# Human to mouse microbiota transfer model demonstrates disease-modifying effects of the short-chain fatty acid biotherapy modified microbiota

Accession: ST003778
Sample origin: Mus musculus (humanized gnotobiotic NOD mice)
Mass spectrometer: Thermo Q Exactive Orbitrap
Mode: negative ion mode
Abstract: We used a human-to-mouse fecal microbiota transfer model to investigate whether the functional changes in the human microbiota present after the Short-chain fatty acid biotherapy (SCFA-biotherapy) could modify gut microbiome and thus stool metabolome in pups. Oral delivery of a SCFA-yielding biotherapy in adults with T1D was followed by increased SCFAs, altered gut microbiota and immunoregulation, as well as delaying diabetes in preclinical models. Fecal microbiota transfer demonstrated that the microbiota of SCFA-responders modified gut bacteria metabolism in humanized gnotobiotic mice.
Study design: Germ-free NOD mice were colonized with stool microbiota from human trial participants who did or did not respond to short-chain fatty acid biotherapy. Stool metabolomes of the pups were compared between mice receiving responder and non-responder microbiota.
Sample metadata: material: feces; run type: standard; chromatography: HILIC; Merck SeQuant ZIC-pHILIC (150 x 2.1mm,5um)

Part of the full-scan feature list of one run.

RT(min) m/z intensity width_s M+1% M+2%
18.82 359.8334 3.3e4 30 - -
18.82 241.8943 3.2e4 41 - -
18.82 554.6928 3.1e4 24 - -
18.82 644.6839 3.0e4 16 - -
18.84 254.8554 2.1e5 27 - -
18.84 459.7728 5.2e4 17 - -
18.84 377.8162 4.9e4 21 - -
18.84 388.8088 4.5e4 24 - -
18.84 369.8321 4.5e4 19 - -
18.84 480.7859 4.1e4 33 - -
18.84 309.8597 3.5e4 28 - -
18.84 412.7618 3.5e4 22 - -
18.84 686.6699 3.4e4 18 - -
18.84 332.8398 3.3e4 25 - -
18.84 347.8365 3.3e4 22 - -
18.84 414.8033 3.1e4 42 - -
18.85 300.8655 1.7e5 36 - -
18.85 366.8377 1.4e5 45 - -
18.87 400.8134 1.1e5 37 - -
18.87 298.8739 8.6e4 122 - -
18.87 406.8311 8.2e4 43 - -
18.87 636.6860 6.2e4 9 - -
18.87 311.8709 4.5e4 48 - -
18.87 239.8813 3.7e4 26 - -
18.87 256.8749 3.0e4 21 - -
18.88 88.9880 1.8e5 9 - -
18.88 387.8144 4.4e4 27 - -
18.88 268.8611 4.0e4 27 - -
18.88 555.7323 3.5e4 9 - -
18.88 594.7279 3.1e4 8 - -
18.88 390.8223 3.0e4 42 - -
18.90 174.9084 1.2e5 65 - -
18.90 345.8460 5.1e4 28 - -
18.90 458.7725 3.2e4 32 - -
18.92 138.9705 4.7e4 41 - -
18.92 486.7847 4.5e4 36 - -
18.93 271.8715 6.2e4 29 - -
18.93 274.8804 4.9e4 45 - -
18.95 502.7544 4.1e4 32 - -
18.95 423.8060 3.7e4 30 - -
